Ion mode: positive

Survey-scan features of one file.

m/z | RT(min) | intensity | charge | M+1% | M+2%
128.951 | 3.66 | 4.5e1 | - | - | -
326.106 | 3.66 | 1.6e1 | - | - | -
130.964 | 3.68 | 5.0e1 | - | - | -
110.022 | 3.69 | 1.1e1 | - | - | -
112.018 | 3.71 | 1.5e1 | - | - | -
424.216 | 3.73 | 1.0e1 | - | - | -
307.176 | 3.77 | 2.7e1 | - | - | -
110.016 | 3.77 | 1.3e1 | - | - | -
209.117 | 3.78 | 1.0e1 | - | - | -
145.932 | 3.79 | 1.3e1 | - | - | -
675.074 | 3.80 | 2.6e1 | - | - | -
600.097 | 3.80 | 2.3e1 | 1 | 61 | -
1797.321 | 3.80 | 2.2e1 | - | - | -
1216.211 | 3.81 | 6.2e1 | - | - | -
584.844 | 3.81 | 5.5e1 | - | - | -
1795.317 | 3.81 | 4.8e1 | - | - | -
614.126 | 3.81 | 4.7e1 | - | - | -
1773.357 | 3.81 | 2.1e1 | - | - | -
598.139 | 3.81 | 2.0e1 | - | - | -
1164.266 | 3.81 | 1.9e1 | - | - | -
1774.433 | 3.81 | 1.8e1 | - | - | -
924.107 | 3.81 | 1.7e1 | - | - | -
1185.266 | 3.81 | 2.7e1 | - | - | -
318.032 | 3.81 | 2.5e1 | - | - | -
676.088 | 3.81 | 2.1e1 | - | - | -
561.116 | 3.81 | 1.6e1 | - | - | -
611.118 | 3.81 | 1.5e1 | - | - | -
318.202 | 3.81 | 1.1e1 | - | - | -
338.546 | 3.82 | 4.4e1 | - | - | -
609.606 | 3.82 | 2.5e1 | - | - | -
1219.225 | 3.82 | 1.8e1 | - | - | -
558.234 | 3.82 | 1.6e1 | - | - | -
724.045 | 3.83 | 2.5e1 | - | - | -
396.052 | 3.83 | 1.1e1 | - | - | -
925.621 | 3.83 | 1.0e1 | - | - | -
317.520 | 3.84 | 1.3e1 | - | - | -
604.122 | 3.85 | 3.3e1 | - | - | -
607.083 | 3.85 | 1.3e1 | - | - | -
1186.210 | 3.85 | 1.3e1 | - | - | -
609.103 | 3.86 | 3.8e1 | - | - | -
595.126 | 3.86 | 2.4e1 | - | - | -
597.132 | 3.87 | 3.8e1 | - | - | -
1167.250 | 3.87 | 1.4e1 | - | - | -
111.980 | 3.87 | 1.0e1 | - | - | -
600.107 | 3.88 | 3.9e1 | - | - | -
600.596 | 3.88 | 2.1e1 | - | - | -
548.145 | 3.89 | 5.2e1 | - | - | -
1201.201 | 3.89 | 2.1e1 | - | - | -
493.123 | 3.89 | 1.9e1 | - | - | -
186.953 | 3.92 | 2.2e1 | - | - | -
112.011 | 3.92 | 1.1e1 | - | - | -
1275.215 | 3.93 | 7.1e1 | - | - | -
130.964 | 3.93 | 3.6e1 | - | - | -
649.109 | 3.93 | 3.4e1 | - | - | -
443.127 | 3.93 | 3.0e1 | - | - | -
167.138 | 3.93 | 2.6e1 | - | - | -
662.062 | 3.93 | 1.7e1 | - | - | -
609.136 | 3.94 | 6.0e1 | - | - | -
663.056 | 3.94 | 1.7e1 | - | - | -
332.528 | 3.94 | 1.0e1 | - | - | -
612.891 | 3.95 | 3.2e1 | - | - | -
111.017 | 3.96 | 2.7e1 | - | - | -
177.056 | 3.96 | 1.3e1 | - | - | -
787.202 | 3.97 | 3.0e1 | - | - | -
492.111 | 3.97 | 2.3e1 | - | - | -
115.963 | 3.97 | 1.6e1 | - | - | -
175.148 | 3.98 | 1.5e1 | - | - | -
547.139 | 3.99 | 3.7e1 | - | - | -
334.132 | 3.99 | 2.7e1 | - | - | -
110.016 | 4.00 | 1.3e1 | - | - | -
186.954 | 4.01 | 3.3e1 | - | - | -
112.014 | 4.01 | 1.6e1 | - | - | -
632.286 | 4.03 | 1.6e1 | - | - | -
635.286 | 4.03 | 1.1e1 | - | - | -
483.129 | 4.04 | 4.5e1 | - | - | -
653.303 | 4.04 | 3.7e1 | - | - | -
127.038 | 4.05 | 1.2e1 | - | - | -
588.131 | 4.06 | 5.0e1 | - | - | -
589.125 | 4.06 | 2.9e1 | - | - | -
901.121 | 4.06 | 2.5e1 | - | - | -
669.064 | 4.06 | 1.5e1 | - | - | -
594.603 | 4.06 | 1.2e1 | - | - | -
1975.990 | 4.07 | 4.2e1 | - | - | -
311.033 | 4.07 | 1.3e1 | - | - | -
636.068 | 4.07 | 1.2e1 | - | - | -
566.356 | 4.08 | 5.7e1 | - | - | -
1696.448 | 4.08 | 5.7e1 | - | - | -
330.546 | 4.08 | 2.8e1 | - | - | -
659.085 | 4.08 | 2.6e1 | - | - | -
584.614 | 4.08 | 1.6e1 | - | - | -
727.207 | 4.08 | 4.1e1 | - | - | -
666.077 | 4.08 | 2.9e1 | - | - | -
564.418 | 4.08 | 2.4e1 | - | - | -
1188.206 | 4.08 | 2.1e1 | - | - | -
340.071 | 4.09 | 3.0e1 | - | - | -
667.093 | 4.09 | 2.4e1 | - | - | -
574.627 | 4.09 | 1.0e1 | - | - | -
1578.371 | 4.11 | 5.1e1 | - | - | -
1630.311 | 4.11 | 3.6e1 | - | - | -
481.091 | 4.12 | 5.4e1 | - | - | -
